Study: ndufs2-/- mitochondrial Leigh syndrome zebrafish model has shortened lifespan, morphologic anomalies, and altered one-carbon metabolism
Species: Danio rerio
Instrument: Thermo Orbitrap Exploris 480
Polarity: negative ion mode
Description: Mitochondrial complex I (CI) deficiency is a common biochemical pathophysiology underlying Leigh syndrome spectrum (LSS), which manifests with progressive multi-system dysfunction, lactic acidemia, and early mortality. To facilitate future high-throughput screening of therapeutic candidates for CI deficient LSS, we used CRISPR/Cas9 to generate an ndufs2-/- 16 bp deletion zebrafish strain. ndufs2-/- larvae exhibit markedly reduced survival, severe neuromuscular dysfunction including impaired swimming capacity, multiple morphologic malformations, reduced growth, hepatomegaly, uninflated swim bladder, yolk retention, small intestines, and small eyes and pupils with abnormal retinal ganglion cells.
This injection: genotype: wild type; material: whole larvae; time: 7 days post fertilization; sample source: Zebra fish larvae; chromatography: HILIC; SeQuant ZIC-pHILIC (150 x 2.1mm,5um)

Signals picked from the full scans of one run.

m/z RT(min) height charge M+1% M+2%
194.013 8.82 2.7e5 - - -
468.094 8.82 2.3e5 - - -
379.029 8.82 2.2e5 - - -
313.053 8.82 1.5e5 - - -
290.089 8.82 1.5e5 - - -
684.053 8.82 1.4e5 - - -
389.004 8.82 1.4e5 - - -
494.048 8.82 1.4e5 - - -
461.082 8.82 1.3e5 - - -
628.057 8.85 1.2e6 1 22 -
839.094 8.85 8.1e5 - - -
279.019 8.85 7.1e5 - - -
1047.343 8.85 6.7e5 - - -
1047.252 8.85 4.7e5 - - -
348.001 8.85 4.3e5 - - -
126.031 8.85 3.3e5 - - -
855.068 8.85 3.2e5 - - -
222.045 8.85 2.2e5 - - -
130.023 8.85 2.0e5 - - -
606.101 8.85 2.0e5 - - -
1050.130 8.85 1.8e5 - - -
365.157 8.85 1.8e5 - - -
243.028 8.85 1.6e5 - - -
438.080 8.85 1.6e5 - - -
155.035 8.85 1.6e5 - - -
123.902 8.85 1.4e5 - - -
156.002 8.85 1.1e5 - - -
143.037 8.85 1.1e5 - - -
181.015 8.87 6.7e5 - - -
193.036 8.87 5.3e5 - - -
644.031 8.87 3.7e5 - - -
558.076 8.87 3.2e5 - - -
1151.777 8.87 2.3e5 - - -
235.076 8.87 2.2e5 - - -
246.969 8.87 2.0e5 - - -
351.998 8.87 1.7e5 - - -
118.993 8.87 1.4e5 - - -
270.216 8.87 1.3e5 - - -
177.041 8.90 1.4e6 - - -
342.071 8.90 3.8e5 - - -
217.990 8.90 1.9e5 - - -
886.057 8.90 1.3e5 - - -
1123.594 8.90 1.3e5 - - -
519.042 8.92 5.9e5 - - -
175.025 8.92 4.5e5 - - -
381.044 8.92 4.5e5 - - -
252.019 8.92 3.3e5 - - -
443.939 8.92 2.4e5 - - -
345.962 8.92 2.2e5 - - -
214.997 8.92 1.9e5 - - -
103.040 8.92 1.9e5 - - -
231.028 8.92 1.8e5 - - -
149.034 8.92 1.8e5 - - -
190.036 8.92 1.7e5 - - -
199.020 8.92 1.5e5 - - -
209.013 8.94 9.1e5 - - -
329.988 8.94 6.5e5 - - -
266.968 8.94 4.4e5 - - -
445.017 8.94 4.1e5 - - -
300.040 8.94 3.5e5 - - -
248.024 8.94 3.1e5 - - -
206.032 8.94 2.7e5 - - -
1151.877 8.94 2.0e5 - - -
170.997 8.94 1.5e5 - - -
307.081 8.94 1.2e5 - - -
308.006 8.97 2.0e6 - - -
237.989 8.97 1.7e6 - - -
326.989 8.97 7.8e5 - - -
189.052 8.97 5.3e5 - - -
181.018 8.97 4.9e5 - - -
280.036 8.97 3.7e5 - - -
162.042 8.97 3.5e5 - - -
178.941 8.97 3.3e5 - - -
166.015 8.97 3.1e5 - - -
402.996 8.97 2.4e5 - - -
259.971 8.97 2.2e5 - - -
122.025 8.97 2.1e5 - - -
567.221 8.97 2.1e5 - - -
288.997 8.97 1.6e5 - - -
267.030 8.97 1.4e5 - - -
283.270 8.97 1.3e5 - - -
174.947 8.99 2.1e6 - - -
405.983 8.99 1.5e6 - - -
158.926 8.99 9.6e5 - - -
182.013 8.99 9.3e5 - - -
232.903 8.99 6.9e5 - - -
132.947 8.99 5.0e5 - - -
427.965 8.99 4.3e5 - - -
527.906 8.99 4.2e5 - - -
237.008 8.99 4.1e5 - - -
323.986 8.99 3.8e5 - - -
503.960 8.99 3.0e5 - - -
398.887 8.99 2.7e5 - - -
525.942 8.99 2.4e5 - - -
1132.871 8.99 2.4e5 - - -
1029.427 8.99 2.0e5 - - -
311.169 8.99 1.9e5 - - -
610.801 8.99 1.8e5 - - -
134.944 8.99 1.6e5 - - -
357.948 8.99 1.5e5 - - -
475.990 8.99 1.5e5 - - -
239.202 8.99 1.5e5 - - -
362.051 8.99 1.5e5 - - -
623.919 8.99 1.3e5 - - -
252.925 8.99 1.2e5 - - -
173.046 8.99 1.2e5 - - -
216.929 9.01 2.2e6 - - -
314.906 9.01 1.4e6 - - -
512.824 9.01 9.7e5 - - -
196.951 9.01 6.3e5 - - -
300.851 9.01 5.0e5 - - -
161.489 9.01 4.9e5 - - -
239.024 9.01 4.9e5 - - -
1047.617 9.01 3.2e5 - - -
318.861 9.01 3.0e5 - - -
244.015 9.01 3.0e5 - - -
316.870 9.01 2.3e5 - - -
160.025 9.01 1.5e5 - - -
135.945 9.01 1.5e5 - - -
541.916 9.01 1.2e5 - - -
255.229 9.01 1.2e5 - - -
140.918 9.04 2.1e6 - - -
254.914 9.04 1.3e6 - - -
178.973 9.04 1.2e6 - - -
334.880 9.04 1.1e6 - - -
238.895 9.04 9.1e5 - - -
265.148 9.04 9.1e5 1 15 -
198.918 9.04 9.0e5 - - -
412.883 9.04 7.3e5 - - -
236.903 9.04 6.6e5 - - -
202.874 9.04 6.2e5 - - -
122.907 9.04 6.0e5 - - -
330.880 9.04 5.6e5 - - -
225.056 9.04 4.0e5 - - -
436.829 9.04 3.6e5 - - -
428.857 9.04 3.6e5 - - -
286.069 9.04 3.4e5 - - -
622.070 9.04 3.3e5 - - -
318.877 9.04 2.1e5 - - -
452.803 9.04 2.0e5 - - -
296.895 9.04 1.9e5 - - -
349.027 9.04 1.4e5 - - -
307.008 9.04 1.3e5 - - -
202.933 9.04 1.2e5 - - -
548.816 9.04 1.2e5 - - -
174.947 9.06 1.6e6 - - -
196.895 9.06 1.0e6 - - -
96.971 9.06 6.2e5 - - -
439.097 9.06 4.6e5 - - -
96.969 9.06 3.8e5 - - -
325.185 9.06 2.4e5 - - -
358.003 9.06 2.2e5 - - -
308.058 9.06 1.8e5 - - -
210.992 9.06 1.5e5 - - -
297.281 9.06 1.4e5 - - -
334.851 9.06 1.4e5 - - -
363.125 9.06 1.3e5 - - -
175.947 9.06 1.2e5 - - -
172.026 9.09 3.6e5 - - -
270.029 9.09 3.0e5 - - -
197.013 9.09 3.0e5 - - -
257.240 9.09 2.8e5 - - -
296.983 9.09 1.6e5 - - -
298.247 9.09 1.4e5 - - -
314.019 9.09 1.3e5 - - -
532.842 9.09 1.3e5 - - -
454.977 9.09 1.3e5 - - -
197.895 9.09 1.2e5 - - -
240.019 9.11 5.7e5 - - -
336.888 9.11 3.5e5 - - -
173.009 9.11 2.9e5 - - -
434.865 9.11 2.2e5 - - -
450.839 9.11 2.0e5 - - -
1132.972 9.11 1.7e5 - - -
380.946 9.11 1.5e5 - - -
1030.065 9.11 1.5e5 - - -
314.994 9.11 1.5e5 - - -
364.986 9.11 1.2e5 - - -
378.982 9.13 4.8e5 - - -
357.060 9.13 4.6e5 - - -
284.948 9.13 2.4e5 - - -
519.053 9.13 2.3e5 - - -
475.031 9.13 1.9e5 - - -
352.862 9.13 1.7e5 - - -
214.892 9.13 1.5e5 - - -
404.061 9.13 1.4e5 - - -
338.989 9.13 1.4e5 - - -
478.923 9.13 1.3e5 - - -
482.103 9.13 1.3e5 - - -
255.238 9.13 1.1e5 - - -
489.994 9.13 1.1e5 - - -
629.136 9.16 1.3e6 1 19 -
242.992 9.16 3.3e5 - - -
298.070 9.16 2.7e5 - - -
476.959 9.16 2.0e5 - - -
314.881 9.16 1.9e5 - - -
166.018 9.16 1.6e5 - - -
161.009 9.16 1.4e5 - - -
264.974 9.16 1.1e5 - - -
387.010 9.18 1.5e6 1 7 -
261.073 9.18 1.3e6 1 8 -
207.015 9.18 1.0e6 1 12 -
267.019 9.18 4.9e5 - - -
221.031 9.18 2.9e5 - - -
338.067 9.18 2.0e5 - - -
213.150 9.18 1.7e5 - - -
284.045 9.18 1.7e5 - - -
498.941 9.18 1.2e5 - - -
379.136 9.18 1.1e5 - - -
163.025 9.20 1.4e6 - - -
222.008 9.20 8.5e5 - - -
241.012 9.20 5.8e5 - - -
549.064 9.20 4.3e5 - - -
408.992 9.20 4.3e5 - - -
199.002 9.20 2.6e5 - - -
960.148 9.20 2.5e5 - - -
259.013 9.20 2.3e5 - - -
579.074 9.20 2.3e5 - - -
1152.079 9.20 2.1e5 - - -
506.970 9.20 1.8e5 - - -
394.956 9.20 1.8e5 - - -
424.966 9.20 1.6e5 - - -
330.051 9.20 1.6e5 - - -
359.050 9.20 1.6e5 - - -
129.039 9.20 1.5e5 - - -
318.030 9.20 1.4e5 - - -
446.977 9.20 1.2e5 - - -
154.929 9.20 1.2e5 - - -
319.044 9.23 1.5e6 1 9 -
130.999 9.23 8.4e5 - - -
167.002 9.23 3.1e5 - - -
185.010 9.23 2.9e5 - - -
960.315 9.23 2.1e5 - - -
431.041 9.23 1.8e5 - - -
417.021 9.23 1.5e5 - - -
116.935 9.23 1.3e5 - - -
566.051 9.25 4.8e5 - - -
182.010 9.25 4.0e5 - - -
1029.518 9.25 2.1e5 - - -
663.049 9.25 1.6e5 - - -
445.581 9.25 1.6e5 - - -
456.847 9.25 1.5e5 - - -
127.015 9.25 1.4e5 - - -
253.039 9.25 1.4e5 - - -
356.862 9.25 1.2e5 - - -
148.992 9.25 1.2e5 - - -
238.977 9.28 3.6e5 - - -
348.026 9.28 2.0e5 - - -
230.992 9.28 1.9e5 - - -
351.038 9.28 1.8e5 - - -
272.948 9.28 1.3e5 - - -
472.821 9.28 1.2e5 - - -
277.038 9.28 1.2e5 - - -
274.026 9.30 1.9e6 - - -
349.022 9.30 9.3e5 - - -
425.081 9.30 6.1e5 - - -
184.002 9.30 5.1e5 - - -
223.046 9.30 3.7e5 - - -
345.064 9.30 3.0e5 - - -
333.028 9.30 1.7e5 - - -
308.993 9.32 1.4e6 - - -
305.033 9.32 1.0e6 - - -
386.970 9.32 5.4e5 - - -
515.716 9.32 4.3e5 2 42 -
285.271 9.32 2.5e5 - - -
252.974 9.32 2.4e5 - - -
304.036 9.32 2.1e5 - - -
184.942 9.32 1.5e5 - - -
196.013 9.35 2.7e5 - - -
886.134 9.35 1.2e5 - - -
182.997 9.37 1.1e6 - - -
685.008 9.37 1.0e6 1 15 -
700.982 9.37 3.7e5 - - -
1047.161 9.37 3.6e5 - - -
706.990 9.37 3.5e5 - - -
722.964 9.37 3.2e5 - - -
316.955 9.37 3.2e5 - - -
349.055 9.37 1.8e5 - - -
692.074 9.37 1.6e5 - - -
313.970 9.37 1.3e5 - - -
157.015 9.37 1.2e5 - - -
587.031 9.40 1.4e6 1 17 -
322.045 9.40 9.5e5 1 13 -
236.988 9.40 7.5e5 - - -
535.038 9.40 7.1e5 1 21 -
603.005 9.40 5.9e5 - - -
197.013 9.40 2.2e5 - - -
235.992 9.40 2.2e5 - - -
194.997 9.42 1.6e6 - - -
221.031 9.42 1.5e6 - - -
443.125 9.42 9.8e5 1 15 -
284.979 9.42 8.0e5 - - -
434.125 9.42 4.7e5 - - -
566.046 9.42 4.4e5 - - -
314.966 9.42 3.6e5 - - -
362.051 9.42 3.1e5 - - -
480.983 9.42 2.7e5 - - -
323.029 9.42 2.3e5 - - -
291.019 9.42 1.8e5 - - -
847.061 9.42 1.8e5 - - -
1132.671 9.42 1.5e5 - - -
372.124 9.42 1.5e5 - - -
274.003 9.42 1.4e5 - - -
536.070 9.44 7.0e5 - - -
264.474 9.44 6.8e5 - - -
723.913 9.44 3.5e5 - - -
116.026 9.44 2.4e5 - - -
416.114 9.44 1.8e5 - - -
139.004 9.44 1.7e5 - - -
225.008 9.44 1.6e5 - - -
541.102 9.44 1.4e5 - - -
519.053 9.47 1.3e6 - - -
263.975 9.47 1.0e6 - - -
357.000 9.47 8.9e5 - - -
788.002 9.47 3.8e5 - - -
416.967 9.47 2.2e5 - - -
227.166 9.47 1.4e5 - - -
546.504 9.49 1.2e6 2 48 -
646.989 9.49 6.9e5 - - -
264.976 9.49 6.8e5 - - -
134.047 9.49 6.6e5 - - -
149.009 9.49 6.5e5 - - -
199.002 9.49 4.9e5 - - -
467.045 9.49 3.0e5 - - -
337.001 9.49 2.7e5 - - -
161.009 9.49 1.6e5 - - -
787.989 9.51 1.5e6 1 33 13
766.020 9.51 8.6e5 - - -
590.978 9.51 7.7e5 - - -
286.479 9.51 6.8e5 - - -
657.974 9.51 5.9e5 2 49 -
508.996 9.51 4.4e5 - - -
1047.708 9.51 4.3e5 - - -
505.971 9.51 4.1e5 - - -
294.986 9.51 3.6e5 - - -
267.233 9.51 2.4e5 - - -
873.947 9.51 2.2e5 - - -
587.938 9.51 2.2e5 - - -
663.892 9.51 2.2e5 - - -
922.461 9.51 2.0e5 - - -
509.944 9.51 1.9e5 - - -
505.978 9.54 2.2e6 - - -
312.464 9.54 1.8e6 - - -
543.945 9.54 1.6e6 1 15 -
505.976 9.54 1.6e6 - - -
393.491 9.54 1.1e6 - - -
538.948 9.54 9.0e5 1 24 -
565.963 9.54 7.0e5 2 49 -
830.445 9.54 6.1e5 - - -
202.029 9.54 5.4e5 - - -
546.937 9.54 4.3e5 1 52 -
158.926 9.54 4.0e5 - - -
226.777 9.54 3.9e5 - - -
1094.929 9.54 3.7e5 2 87 -
584.938 9.54 3.6e5 - - -
263.470 9.54 3.3e5 - - -
505.968 9.54 3.3e5 - - -
285.271 9.54 2.9e5 - - -
238.982 9.54 2.8e5 - - -
565.915 9.54 2.7e5 - - -
1132.932 9.54 2.5e5 - - -
842.431 9.54 2.2e5 - - -
141.020 9.54 2.0e5 - - -
254.221 9.54 1.8e5 - - -
333.963 9.54 1.8e5 - - -
1065.919 9.54 1.6e5 - - -
168.990 9.54 1.5e5 - - -
392.904 9.56 2.0e6 1 15 15
576.947 9.56 1.5e6 2 37 -
669.971 9.56 1.0e6 1 29 37
563.935 9.56 7.6e5 - - -
549.941 9.56 6.8e5 - - -
334.482 9.56 6.8e5 - - -
342.470 9.56 5.8e5 - - -
410.915 9.56 5.8e5 - - -
325.974 9.56 4.4e5 - - -
346.056 9.56 3.7e5 - - -
543.936 9.56 3.3e5 - - -
668.978 9.56 3.0e5 - - -
312.965 9.56 2.9e5 - - -
313.463 9.56 2.9e5 - - -
735.981 9.56 2.6e5 - - -
367.487 9.56 2.5e5 - - -
393.992 9.56 2.5e5 - - -
803.435 9.56 2.4e5 - - -
1152.379 9.56 2.4e5 - - -
159.015 9.56 2.2e5 - - -
523.991 9.56 2.2e5 - - -
176.981 9.56 2.1e5 - - -
1083.944 9.56 1.7e5 - - -
738.995 9.56 1.3e5 - - -
278.872 9.56 1.2e5 - - -
547.936 9.56 1.1e5 - - -
234.099 9.56 1.1e5 - - -
535.947 9.59 2.2e6 1 17 -
311.470 9.59 1.9e6 - - -
792.441 9.59 1.7e6 2 84 -
1045.940 9.59 1.6e6 2 68 -
1035.456 9.59 1.4e6 2 194 -
282.463 9.59 1.3e6 - - -
